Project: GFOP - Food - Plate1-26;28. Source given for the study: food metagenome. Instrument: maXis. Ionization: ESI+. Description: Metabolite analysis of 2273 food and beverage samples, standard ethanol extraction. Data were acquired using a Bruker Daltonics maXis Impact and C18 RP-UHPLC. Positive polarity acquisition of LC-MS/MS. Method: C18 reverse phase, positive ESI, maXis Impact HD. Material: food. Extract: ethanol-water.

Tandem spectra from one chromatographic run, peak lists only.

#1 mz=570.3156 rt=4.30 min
idx	mz	INTENSITY [%]
1	70.0671	16
2	120.0817	100
3	129.1032	22
4	141.1025	16
5	169.0982	20
6	169.1359	15
7	186.1237	13
8	197.1289	13
9	199.1094	19
10	217.1351	40
11	219.1502	63
12	220.1536	10
13	227.1042	25
14	245.1295	17
15	247.1451	27
16	326.1769	17
17	376.2251	16
18	473.2801	52
19	474.2839	12
20	496.7841	31
21	497.2840	14
22	570.3156	40

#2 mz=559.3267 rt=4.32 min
idx	mz	INTENSITY [%]
1	72.0829	17
2	86.0977	44
3	120.0816	11
4	183.1133	9
5	185.1660	100
6	186.1693	13
7	200.1409	15
8	213.1609	32
9	216.0991	15
10	226.0841	9
11	228.1351	20
12	244.0943	48
13	253.1685	10
14	305.1638	16
15	322.1897	22
16	327.2053	7
17	341.1119	9
18	357.1805	10
19	358.1394	26
20	435.2762	19
21	471.2241	13
22	548.3605	14

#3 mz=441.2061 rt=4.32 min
idx	mz	INTENSITY [%]
1	117.0344	3
2	145.0292	33
3	146.0323	3
4	149.0605	4
5	177.0555	100
6	178.0590	11
7	265.1562	10

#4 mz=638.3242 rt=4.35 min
idx	mz	INTENSITY [%]
1	120.0818	27
2	166.0867	13
3	199.1095	28
4	201.1244	12
5	217.1347	45
6	227.1040	100
7	228.1078	12
8	229.1188	11
9	245.1298	56
10	246.1316	9
11	265.1552	13
12	326.1725	45
13	333.0642	47
14	346.1776	8
15	374.1738	82
16	375.1777	20
17	445.2469	21
18	473.2431	32
19	474.2462	9
20	491.2545	33
21	492.2560	10
22	638.3237	52

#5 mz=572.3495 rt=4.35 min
idx	mz	INTENSITY [%]
1	70.0666	6
2	98.0613	3
3	120.0822	9
4	126.0560	8
5	167.1218	3
6	169.1342	33
7	195.1119	5
8	197.1290	28
9	198.1310	5
10	217.1346	18
11	245.1295	18
12	263.1403	3
13	279.1718	15
14	342.1829	5
15	360.1932	7
16	376.2253	33
17	377.2275	6
18	441.2530	3
19	473.2804	100
20	474.2825	26
21	475.2840	7
22	572.3505	11

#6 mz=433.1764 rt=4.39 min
idx	mz	INTENSITY [%]
1	70.0673	2
2	86.0981	1
3	120.0812	26
4	121.0862	2
5	141.1046	2
6	147.0464	1
7	169.0973	5
8	177.0541	2
9	195.1503	1
10	199.1080	5
11	201.1257	1
12	217.1356	3
13	227.1044	7
14	228.1055	1
15	245.1293	4
16	257.1268	2
17	288.1999	1
18	298.1585	2
19	316.1649	1
20	326.1715	3
21	418.1501	3
22	433.1770	100

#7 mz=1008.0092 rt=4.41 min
idx	mz	INTENSITY [%]
1	183.1492	14
2	205.0987	4
3	211.1445	18
4	212.1025	9
5	309.1572	3
6	318.1817	4
7	325.1889	12
8	415.2357	42
9	416.2392	11
10	422.2441	5
11	535.3282	6
12	546.2742	5
13	800.3934	3
14	845.4161	4
15	845.9164	3
16	905.4594	5
17	905.9669	4
18	906.4637	4
19	950.9610	5
20	951.4650	4
21	951.9688	3
22	1008.0079	100

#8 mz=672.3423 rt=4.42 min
idx	mz	INTENSITY [%]
1	70.0668	7
2	104.0545	10
3	120.0809	10
4	129.1024	9
5	166.0861	10
6	181.0980	7
7	183.1508	6
8	188.0712	27
9	201.1061	8
10	205.0989	9
11	209.0925	9
12	212.1027	5
13	217.1343	14
14	226.1552	22
15	229.1011	9
16	245.1282	9
17	263.1397	100
18	264.1437	12
19	326.1708	11
20	358.1627	9
21	376.1705	16
22	389.2176	9

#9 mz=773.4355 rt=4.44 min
idx	mz	INTENSITY [%]
1	460.1775	3
2	463.1864	100
3	464.1895	19
4	465.1926	2
5	773.4362	10

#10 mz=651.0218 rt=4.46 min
idx	mz	INTENSITY [%]
1	120.0810	95
2	121.0843	9
3	129.1025	11
4	141.1019	15
5	169.0976	22
6	186.1243	7
7	199.1083	14
8	217.1340	35
9	219.1495	100
10	220.1529	15
11	227.1030	38
12	244.0930	7
13	245.1288	16
14	247.1446	54
15	248.1481	8
16	316.1662	7
17	318.1819	9
18	326.1719	20
19	374.1736	6
20	473.2423	6
21	544.9623	7
22	545.2952	7

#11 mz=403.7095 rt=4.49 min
idx	mz	INTENSITY [%]
1	70.0668	6
2	72.0825	3
3	103.0548	5
4	120.0809	100
5	121.0837	10
6	141.1024	27
7	149.0594	3
8	166.0864	24
9	169.0975	31
10	170.0987	3
11	195.1493	4
12	199.1083	19
13	217.1332	22
14	227.1027	24
15	228.1064	3
16	245.1287	18
17	270.1594	5
18	298.1547	16
19	299.1587	3
20	316.1660	8
21	326.1716	4
22	374.1730	4

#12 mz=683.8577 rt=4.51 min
idx	mz	INTENSITY [%]
1	120.0808	65
2	129.1023	18
3	141.1020	10
4	169.0969	17
5	186.1234	14
6	217.1335	32
7	219.1491	100
8	220.1519	15
9	227.1025	31
10	245.1283	21
11	247.1439	70
12	248.1473	11
13	318.1812	15
14	326.1716	31
15	333.1804	15
16	403.2085	11
17	473.2401	10
18	480.2467	17
19	525.2701	17
20	525.7717	11
21	560.7890	17
22	561.2905	14

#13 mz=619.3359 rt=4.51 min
idx	mz	INTENSITY [%]
1	120.0808	77
2	141.1021	10
3	169.0967	15
4	199.1076	9
5	204.1339	14
6	217.1335	34
7	219.1490	100
8	220.1523	16
9	227.1023	38
10	245.1283	22
11	247.1441	58
12	248.1470	9
13	318.1817	10
14	326.1714	29
15	351.2032	25
16	374.1706	8
17	450.2720	12
18	460.7490	17
19	461.2494	9
20	471.2253	9
21	473.2401	11
22	496.2672	11

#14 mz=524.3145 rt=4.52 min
idx	mz	INTENSITY [%]
1	86.0972	10
2	119.0490	4
3	129.0647	3
4	136.0755	100
5	137.0786	10
6	147.0764	3
7	175.1174	3
8	214.1555	3
9	215.1390	4
10	240.0974	5
11	243.1323	3
12	249.1594	29
13	250.1631	6
14	253.1655	4
15	258.1085	10
16	271.1768	8
17	277.1555	7
18	288.2036	8
19	353.1823	4
20	371.1932	7
21	401.2883	9
22	514.3730	7

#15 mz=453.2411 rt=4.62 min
idx	mz	INTENSITY [%]
1	70.0667	13
2	72.0823	13
3	120.0803	100
4	121.0829	9
5	143.1172	16
6	166.0859	49
7	167.0888	6
8	169.0969	8
9	171.1127	9
10	177.0547	10
11	199.1069	37
12	201.1231	6
13	217.1325	71
14	218.1357	12
15	227.1018	61
16	228.1040	8
17	245.1273	54
18	246.1310	7
19	268.1644	13
20	298.1747	8
21	326.1700	18
22	374.1679	9

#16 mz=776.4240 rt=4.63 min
idx	mz	INTENSITY [%]
1	197.1272	9
2	230.1126	19
3	245.1123	100
4	246.1160	14
5	296.1950	14
6	331.1605	14
7	342.1799	9
8	355.1594	5
9	395.2636	10
10	427.2689	6
11	455.2650	11
12	496.3149	7
13	527.2827	7
14	555.3245	6
15	583.3235	35
16	584.3258	12
17	608.3425	6
18	626.3518	11
19	707.4060	12
20	708.4055	6
21	725.4175	23
22	726.4213	10

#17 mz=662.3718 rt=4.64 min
idx	mz	INTENSITY [%]
1	70.0664	5
2	148.0595	5
3	197.1278	6
4	199.1078	7
5	245.1121	100
6	246.1147	12
7	296.1958	6
8	297.1874	6
9	298.1751	21
10	342.1802	13
11	355.1600	6
12	369.2473	6
13	397.2440	27
14	398.2461	5
15	427.2686	6
16	455.2633	13
17	472.2905	5
18	496.3114	24
19	497.3126	7
20	583.3219	20
21	584.3254	8
22	593.3651	6

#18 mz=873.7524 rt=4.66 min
idx	mz	INTENSITY [%]
1	70.0666	11
2	141.1021	12
3	159.0915	22
4	169.0960	9
5	183.1485	64
6	188.0690	81
7	189.0729	12
8	205.0957	60
9	206.0983	8
10	211.1438	50
11	212.1016	27
12	212.1453	9
13	256.1284	9
14	318.1800	14
15	415.2335	100
16	416.2372	27
17	534.2183	16
18	605.2544	24
19	606.2586	10
20	690.3434	17
21	718.3404	52
22	719.3407	20

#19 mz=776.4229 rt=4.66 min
idx	mz	INTENSITY [%]
1	70.0658	8
2	129.1007	10
3	162.0552	8
4	197.1284	14
5	230.1111	15
6	245.1124	100
7	246.1144	14
8	296.1964	21
9	331.1572	8
10	342.1772	9
11	355.1618	9
12	395.2674	9
13	397.2383	9
14	427.2612	12
15	455.2646	16
16	472.2893	12
17	527.2731	9
18	583.3225	35
19	584.3256	14
20	626.3462	12
21	707.3983	9
22	725.4172	21

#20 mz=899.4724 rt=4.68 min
idx	mz	INTENSITY [%]
1	166.0522	21
2	197.1266	18
3	227.0997	18
4	230.1125	31
5	265.1207	31
6	296.1952	31
7	326.1689	18
8	331.1594	24
9	395.2638	20
10	455.2651	12
11	491.2163	100
12	492.2207	30
13	527.2855	12
14	583.3214	49
15	584.3231	13
16	608.3394	12
17	626.3494	28
18	627.3533	13
19	707.4077	31
20	708.4048	14
21	725.4176	84
22	726.4197	37

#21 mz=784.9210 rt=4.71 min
idx	mz	INTENSITY [%]
1	166.0520	30
2	199.1054	21
3	201.1197	9
4	227.0991	49
5	265.1195	49
6	266.1210	11
7	296.1933	10
8	298.1763	34
9	326.1703	32
10	342.1791	11
11	397.2439	41
12	398.2499	9
13	455.2641	26
14	456.2660	12
15	491.2151	100
16	492.2183	22
17	496.3112	41
18	497.3189	12
19	583.3223	52
20	584.3282	19
21	781.3962	15
22	782.4046	10

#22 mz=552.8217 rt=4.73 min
idx	mz	INTENSITY [%]
1	86.0967	19
2	136.0746	77
3	137.0780	7
4	193.0957	100
5	194.0987	13
6	214.1532	6
7	215.1374	11
8	221.0902	35
9	240.0968	7
10	243.1325	11
11	249.1581	6
12	253.1639	7
13	258.1066	15
14	271.1742	12
15	288.2009	21
16	334.1741	11
17	353.1790	6
18	371.1909	15
19	401.2855	22
20	514.3691	21
21	515.3713	7
22	529.3434	9

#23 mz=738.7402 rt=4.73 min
idx	mz	INTENSITY [%]
1	86.0964	6
2	129.1007	15
3	136.0746	19
4	155.0804	5
5	183.1469	8
6	185.1640	13
7	211.1423	10
8	213.1587	18
9	217.1319	5
10	226.1149	10
11	229.1528	50
12	230.1566	8
13	245.1276	9
14	326.2057	100
15	327.2084	19
16	340.1582	16
17	399.1991	6
18	405.7283	5
19	441.3039	10
20	453.2471	6
21	458.2380	5
22	512.2805	5

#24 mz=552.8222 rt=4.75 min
idx	mz	INTENSITY [%]
1	86.0966	27
2	136.0746	95
3	137.0783	9
4	175.1174	6
5	193.0957	100
6	194.0985	12
7	214.1536	7
8	215.1373	11
9	221.0904	28
10	240.0964	9
11	243.1326	10
12	249.1580	5
13	253.1640	9
14	258.1060	19
15	271.1743	14
16	288.2014	22
17	334.1746	8
18	353.1801	6
19	371.1911	17
20	401.2854	21
21	514.3684	17
22	529.3422	9

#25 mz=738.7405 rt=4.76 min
idx	mz	INTENSITY [%]
1	70.0669	5
2	86.0966	8
3	110.0694	6
4	120.0813	5
5	129.1016	12
6	136.0745	19
7	185.1632	16
8	198.1214	4
9	211.1425	5
10	213.1581	17
11	217.1325	7
12	226.1163	13
13	229.1530	54
14	230.1544	7
15	233.1252	4
16	245.1282	6
17	261.1221	6
18	326.2053	100
19	327.2080	21
20	340.1611	18
21	405.7247	4
22	453.2458	7

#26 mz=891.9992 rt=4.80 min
idx	mz	INTENSITY [%]
1	136.0749	61
2	169.1326	17
3	181.0958	32
4	183.1475	13
5	197.1265	14
6	211.1424	13
7	258.1044	15
8	275.1020	14
9	292.1275	100
10	293.1297	18
11	310.2099	14
12	342.2373	43
13	421.1691	63
14	422.1736	12
15	518.2244	11
16	617.2906	16
17	681.4183	31
18	681.9179	18
19	730.3778	21
20	745.9297	12
21	826.4506	11
22	892.0004	94

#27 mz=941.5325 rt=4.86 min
idx	mz	INTENSITY [%]
1	136.0745	31
2	169.1322	9
3	181.0957	20
4	197.1271	9
5	211.1427	10
6	231.1688	12
7	275.1008	9
8	292.1274	60
9	293.1306	9
10	421.1700	49
11	422.1730	12
12	441.3056	21
13	615.8683	10
14	617.2906	12
15	730.3746	16
16	730.9497	18
17	731.4512	15
18	825.9499	16
19	826.4524	15
20	882.4920	12
21	882.9927	14
22	941.5324	100

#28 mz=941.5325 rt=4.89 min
idx	mz	INTENSITY [%]
1	136.0746	52
2	169.1322	15
3	181.0957	31
4	197.1267	16
5	211.1427	17
6	231.1684	19
7	275.1012	15
8	292.1271	98
9	293.1299	15
10	421.1698	73
11	422.1729	14
12	441.3050	29
13	615.8680	13
14	617.2900	16
15	730.3724	20
16	730.9496	22
17	731.4495	18
18	825.9499	18
19	826.4509	18
20	882.4921	15
21	882.9924	14
22	941.5319	100

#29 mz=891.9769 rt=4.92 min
idx	mz	INTENSITY [%]
1	197.1269	23
2	199.1052	22
3	227.1005	69
4	230.1118	49
5	249.1248	20
6	296.1951	43
7	326.1692	48
8	331.1593	43
9	395.2628	28
10	397.2429	19
11	455.2638	25
12	475.2199	93
13	476.2234	24
14	527.2802	19
15	583.3217	87
16	584.3253	31
17	608.3384	20
18	626.3489	43
19	707.4060	42
20	708.4069	22
21	725.4170	100
22	726.4193	44

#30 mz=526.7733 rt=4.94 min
idx	mz	INTENSITY [%]
1	70.0666	6
2	120.0800	100
3	121.0832	8
4	141.1002	9
5	166.0850	34
6	169.0962	18
7	199.1064	19
8	217.1319	41
9	219.1474	36
10	220.1504	7
11	227.1010	53
12	245.1275	42
13	246.1299	6
14	247.1424	28
15	248.1456	7
16	265.1527	8
17	316.1628	10
18	318.1799	11
19	326.1700	13
20	374.1686	7
21	415.2319	8
22	471.2221	15

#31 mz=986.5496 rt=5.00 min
idx	mz	INTENSITY [%]
1	120.0800	28
2	136.0740	68
3	169.1329	42
4	197.1271	36
5	211.1430	27
6	231.1683	33
7	245.1119	100
8	258.1064	34
9	292.1273	35
10	421.1696	33
11	441.3083	29
12	530.2888	27
13	583.3200	43
14	643.3746	31
15	681.9047	47
16	682.4062	40
17	730.9519	33
18	731.4495	32
19	827.4250	32
20	839.4904	25
21	979.5286	45
22	979.8592	29

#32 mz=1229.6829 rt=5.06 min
idx	mz	INTENSITY [%]
1	86.0964	45
2	136.0749	48
3	231.1682	57
4	441.3046	69
5	530.2930	41
6	643.3759	59
7	681.9064	67
8	682.4025	50
9	730.9488	100
10	731.4501	67
11	936.5028	37
12	974.1995	52
13	974.5300	48
14	1011.8915	46
15	1094.6665	40
16	1151.6152	60
17	1151.6879	88
18	1151.9449	77
19	1152.2772	86
20	1152.6184	59
21	1152.6895	47
22	1229.6841	45

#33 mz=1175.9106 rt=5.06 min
idx	mz	INTENSITY [%]
1	136.0739	38
2	169.1323	45
3	216.1327	41
4	231.1686	66
5	421.1689	45
6	428.2844	66
7	441.3030	70
8	730.9468	100
9	731.4501	83
10	815.7827	36
11	864.4738	44
12	864.8061	44
13	902.1693	40
14	902.5007	50
15	902.8374	42
16	1079.9125	58
17	1080.2511	82
18	1080.5835	79
19	1080.9177	47
20	1094.6685	43
21	1151.6873	89
22	1152.6964	52

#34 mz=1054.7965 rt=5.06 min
idx	mz	INTENSITY [%]
1	136.0747	67
2	157.1329	27
3	199.1796	30
4	211.1419	23
5	227.1734	62
6	244.0900	22
7	258.1061	26
8	292.1269	70
9	299.1700	24
10	390.2360	23
11	405.2116	27
12	421.1683	52
13	428.2108	48
14	441.3043	51
15	518.2939	35
16	534.2517	26
17	647.3353	100
18	648.3367	33
19	730.9462	20
20	907.4868	22
21	939.5382	24
22	956.5445	25

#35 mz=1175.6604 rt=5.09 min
idx	mz	INTENSITY [%]
1	120.0797	44
2	136.0733	46
3	211.1416	44
4	216.1329	41
5	231.1684	77
6	315.2005	42
7	428.2827	61
8	441.3045	100
9	730.9494	86
10	731.4471	70
11	731.9489	41
12	815.7882	46
13	864.8046	42
14	902.1635	47
15	902.5026	48
16	1080.2460	56
17	1080.5870	61
18	1080.9202	48
19	1094.6666	56
20	1095.6727	42
21	1151.6915	94
22	1152.6910	53

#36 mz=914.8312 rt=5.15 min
idx	mz	INTENSITY [%]
1	199.1072	21
2	226.1163	23
3	227.1005	77
4	249.1256	32
5	296.1931	17
6	326.1696	49
7	340.1602	45
8	342.1772	24
9	453.2424	54
10	455.2609	40
11	475.2191	100
12	476.2214	26
13	540.2743	16
14	545.8000	16
15	583.3204	92
16	584.3249	37
17	635.3469	23
18	638.3484	37
19	653.3590	84
20	654.3589	35
21	809.4127	20
22	908.4849	19

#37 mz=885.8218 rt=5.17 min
idx	mz	INTENSITY [%]
1	197.1266	24
2	199.1064	21
3	227.1006	65
4	249.1239	23
5	296.1945	23
6	326.1704	44
7	342.1779	31
8	427.2690	17
9	453.2419	32
10	455.2631	41
11	475.2193	85
12	476.2223	17
13	538.3292	16
14	566.3270	88
15	567.3301	31
16	583.3218	100
17	584.3233	36
18	602.3362	32
19	602.8367	21
20	638.3477	25
21	750.4346	17
22	809.4127	17

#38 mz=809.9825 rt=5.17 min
idx	mz	INTENSITY [%]
1	120.0796	4
2	183.1477	3
3	195.1105	3
4	211.1402	4
5	217.1312	5
6	245.1263	5
7	279.1689	5
8	308.1941	3
9	342.1775	6
10	360.1877	3
11	376.2198	16
12	377.2249	3
13	473.1947	3
14	473.2732	100
15	474.2763	30
16	475.2755	4
17	572.3433	4
18	573.3452	4
19	638.3468	6
20	733.4214	3
21	751.4324	7
22	752.4363	3

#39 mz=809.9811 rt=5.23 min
idx	mz	INTENSITY [%]
1	120.0793	6
2	136.0738	4
3	183.1488	4
4	185.1627	6
5	195.1089	4
6	197.1282	4
7	217.1317	7
8	227.1007	4
9	245.1261	8
10	300.1891	6
11	308.1947	5
12	340.1588	5
13	342.1778	8
14	360.1859	6
15	376.2192	16
16	473.2734	100
17	474.2761	25
18	572.3360	4
19	583.3217	4
20	638.3457	7
21	751.4296	10
22	752.4291	4

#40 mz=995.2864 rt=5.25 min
idx	mz	INTENSITY [%]
1	136.0742	20
2	197.1268	19
3	199.1061	20
4	213.1574	31
5	227.1008	66
6	249.1250	26
7	296.1935	26
8	308.1946	19
9	326.1682	42
10	340.1602	19
11	342.1799	28
12	409.2416	19
13	455.2619	32
14	475.2195	92
15	476.2213	18
16	583.3206	100
17	584.3242	26
18	620.3384	20
19	638.3474	39
20	908.4875	23
21	944.5063	22
22	945.0054	30

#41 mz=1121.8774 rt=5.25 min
idx	mz	INTENSITY [%]
1	120.0795	68
2	136.0743	65
3	169.1327	56
4	197.1263	68
5	213.1575	41
6	231.1685	56
7	258.1061	47
8	261.1568	74
9	292.1276	65
10	310.2096	69
11	374.2391	63
12	405.2124	42
13	421.1698	81
14	441.3038	100
15	730.9482	75
16	731.4519	63
17	744.0746	37
18	794.4036	63
19	830.7918	35
20	1008.5421	47
21	1008.8732	36
22	1094.6683	40

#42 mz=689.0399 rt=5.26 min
idx	mz	INTENSITY [%]
1	86.0962	7
2	127.0853	6
3	136.0742	27
4	142.0853	12
5	187.1059	100
6	188.1102	11
7	215.1007	12
8	271.1737	5
9	288.2005	10
10	359.6951	7
11	401.2847	14
12	402.2039	6
13	469.7369	12
14	470.2365	10
15	483.7359	7
16	514.3670	13
17	605.3003	5
18	617.3401	18
19	617.6743	22
20	618.0091	12
21	642.4250	22
22	643.4281	8

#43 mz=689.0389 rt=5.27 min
idx	mz	INTENSITY [%]
1	86.0964	8
2	127.0855	6
3	136.0736	26
4	142.0852	12
5	187.1057	100
6	188.1086	10
7	215.1000	12
8	271.1747	7
9	288.2001	11
10	356.1474	5
11	359.6958	7
12	401.2851	15
13	402.2019	7
14	469.7380	13
15	470.2359	11
16	483.7348	7
17	514.3677	14
18	617.3392	14
19	617.6741	17
20	618.0073	12
21	642.4260	19
22	643.4292	8

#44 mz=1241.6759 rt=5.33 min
idx	mz	INTENSITY [%]
1	245.1108	62
2	441.3049	100
3	649.3208	77
4	730.9503	92
5	731.4500	60
6	734.3680	71
7	734.8682	53
8	807.9024	57
9	808.4042	49
10	864.4446	90
11	864.9471	68
12	865.4496	50
13	920.9879	80
14	921.4856	73
15	921.9943	52
16	1094.6665	47
17	1131.0632	61
18	1131.5691	88
19	1132.0687	49
20	1151.6879	82
21	1152.6920	57
22	1241.6754	62

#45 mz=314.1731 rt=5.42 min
idx	mz	INTENSITY [%]
1	86.0952	5
2	121.0991	5
3	129.0690	21
4	131.0479	6
5	140.1028	11
6	149.0582	8
7	157.0627	40
8	158.0714	5
9	161.0591	7
10	170.0791	8
11	173.0573	7
12	187.0742	100
13	188.0764	24
14	229.0820	14
15	250.2131	5
16	254.0551	5
17	296.2186	11

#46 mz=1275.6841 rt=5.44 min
idx	mz	INTENSITY [%]
1	199.1071	10
2	227.0998	32
3	245.1275	10
4	308.1918	9
5	326.1684	37
6	340.1585	13
7	409.2430	11
8	455.2611	13
9	475.2196	100
10	476.2224	24
11	477.2179	9
12	583.3199	62
13	584.3215	27
14	638.3495	26
15	639.3476	13
16	867.9598	15
17	871.4622	14
18	908.4824	9
19	1032.6066	24
20	1033.6064	11
21	1057.5341	31
22	1058.5371	18

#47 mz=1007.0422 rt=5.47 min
idx	mz	INTENSITY [%]
1	120.0796	18
2	199.1052	16
3	201.1223	31
4	226.1161	20
5	227.1003	54
6	249.1245	23
7	296.1945	17
8	300.1899	45
9	326.1682	38
10	340.1578	43
11	342.1794	23
12	453.2440	31
13	455.2617	28
14	463.2522	19
15	475.2192	100
16	476.2231	21
17	583.3199	87
18	584.3259	28
19	638.3470	36
20	809.4106	17
21	908.4811	17
22	933.5343	21

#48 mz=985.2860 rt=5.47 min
idx	mz	INTENSITY [%]
1	86.0966	32
2	120.0799	67
3	136.0742	41
4	169.1322	42
5	197.1267	34
6	199.1074	28
7	211.1414	23
8	217.1324	26
9	226.1164	34
10	227.1011	72
11	231.1691	24
12	326.1686	58
13	340.1596	54
14	453.2430	35
15	455.2574	36
16	475.2196	100
17	583.3200	91
18	584.3235	28
19	620.3443	24
20	638.3480	43
21	742.3682	41
22	742.8719	31

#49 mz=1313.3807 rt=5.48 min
idx	mz	INTENSITY [%]
1	227.1004	33
2	326.1684	30
3	340.1593	14
4	453.2413	10
5	455.2637	15
6	475.2187	100
7	476.2226	24
8	583.3204	64
9	584.3235	20
10	620.3392	12
11	638.3467	26
12	682.3885	9
13	908.4765	10
14	924.4996	15
15	925.0023	11
16	925.5040	10
17	984.5494	14
18	1032.6012	24
19	1033.6080	15
20	1057.5317	44
21	1058.5361	24
22	1059.5411	11

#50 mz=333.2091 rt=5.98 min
idx	mz	INTENSITY [%]
1	86.0945	4
2	112.0750	2
3	131.0481	3
4	135.0422	53
5	136.0467	6
6	138.0896	9
7	139.0947	2
8	149.0584	4
9	153.1120	4
10	161.0569	5
11	201.0522	20
12	202.0565	3
13	203.0674	2
14	286.1392	12
15	287.1474	3
16	288.1555	100
17	289.1595	19

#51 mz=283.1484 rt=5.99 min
idx	mz	INTENSITY [%]
1	115.0533	15
2	135.0425	29
3	143.0471	22
4	151.0971	3
5	159.0420	5
6	171.0418	19
7	173.0578	8
8	201.0522	100
9	202.0559	6

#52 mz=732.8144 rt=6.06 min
idx	mz	INTENSITY [%]
1	213.0534	3
2	286.1415	5
3	298.1432	5
4	305.1135	31
5	306.1159	4
6	308.1243	3
7	314.1165	23
8	315.1199	2
9	348.1057	6
10	447.6796	100
11	448.1818	59
12	448.6832	18
13	449.1834	3
14	449.6822	3
15	456.6848	12
16	457.1819	3
17	457.6844	3

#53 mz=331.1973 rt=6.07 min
idx	mz	INTENSITY [%]
1	112.0738	3
2	115.0532	4
3	135.0421	20
4	143.0467	8
5	151.0984	3
6	159.0417	2
7	171.0413	8
8	173.0572	6
9	201.0515	100
10	202.0548	15
11	286.1399	70
12	287.1426	12
13	288.1444	2

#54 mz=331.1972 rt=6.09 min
idx	mz	INTENSITY [%]
1	112.0741	3
2	115.0528	4
3	135.0420	21
4	143.0471	6
5	151.0970	3
6	171.0414	8
7	173.0573	5
8	201.0516	100
9	202.0548	12
10	286.1400	66
11	287.1427	10

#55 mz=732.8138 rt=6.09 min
idx	mz	INTENSITY [%]
1	112.0741	2
2	213.0516	4
3	286.1404	7
4	298.1404	12
5	299.1432	2
6	305.1136	53
7	306.1159	5
8	314.1186	23
9	323.1228	7
10	330.0973	4
11	348.1079	15
12	349.1115	3
13	447.6804	100
14	448.1816	63
15	448.6836	20
16	449.1844	4
17	449.6796	3
18	456.6852	19
19	457.1858	11
20	457.6873	4

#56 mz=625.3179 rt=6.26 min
idx	mz	INTENSITY [%]
1	286.1417	2
2	331.9501	2
3	393.9635	2
4	415.9697	2
5	455.9861	2
6	475.9930	3
7	477.9852	5
8	540.0007	11
9	541.0079	2
10	558.0099	4
11	622.0236	100
12	623.0270	29

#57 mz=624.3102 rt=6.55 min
idx	mz	INTENSITY [%]
1	112.0742	12
2	161.0566	2
3	164.1048	2
4	169.0627	7
5	197.0573	4
6	199.0731	6
7	227.0673	58
8	228.0705	9
9	312.1558	100
10	313.1596	19
11	314.1635	3
12	475.9861	2
13	477.9848	3
14	540.0012	9
15	558.0137	3
16	622.0228	88

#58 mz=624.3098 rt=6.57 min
idx	mz	INTENSITY [%]
1	112.0743	11
2	164.1047	2
3	169.0621	6
4	197.0567	4
5	199.0723	6
6	227.0671	52
7	228.0705	8
8	312.1559	100
9	313.1590	18
10	314.1627	3
11	540.0012	3
12	622.0228	26

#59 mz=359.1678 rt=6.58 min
idx	mz	INTENSITY [%]
1	112.0752	19
2	130.9998	4
3	131.0463	19
4	141.0666	43
5	142.0718	6
6	149.0095	4
7	159.0440	5
8	161.0581	12
9	164.1055	9
10	169.0625	83
11	197.0562	27
12	199.0733	30
13	200.0761	4
14	201.0506	4
15	209.0578	4
16	227.0673	100
17	228.0716	13
18	311.0624	6
19	312.1547	35
20	313.1665	4

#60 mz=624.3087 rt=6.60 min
idx	mz	INTENSITY [%]
1	112.0743	23
2	161.0578	2
3	164.1049	5
4	169.0625	7
5	197.0573	4
6	199.0731	7
7	227.0674	57
8	228.0706	8
9	312.1557	100
10	313.1591	20
11	314.1613	3
12	539.9993	3
13	622.0225	29

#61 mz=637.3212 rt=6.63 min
idx	mz	INTENSITY [%]
1	112.0743	18
2	122.0572	7
3	131.0479	5
4	140.0679	7
5	152.0665	4
6	161.0574	6
7	165.1120	20
8	188.0901	30
9	206.1005	9
10	227.0670	38
11	228.0726	8
12	312.1552	76
13	313.1566	11
14	326.1719	100
15	327.1741	20
16	337.2700	67
17	338.2730	11
18	538.2859	11
19	556.2967	30
20	557.2991	6
21	586.3091	5
22	604.3212	5

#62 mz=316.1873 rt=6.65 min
idx	mz	INTENSITY [%]
1	86.0962	5
2	112.0746	11
3	135.0423	100
4	136.0460	8
5	149.0574	3
6	154.1210	3
7	159.0776	3
8	168.1358	5
9	183.0777	2
10	187.0725	5
11	189.0882	2
12	194.1514	8
13	213.0877	5
14	231.0985	3
15	316.1862	11

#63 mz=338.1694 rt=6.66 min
idx	mz	INTENSITY [%]
1	172.9482	4
2	338.1681	100
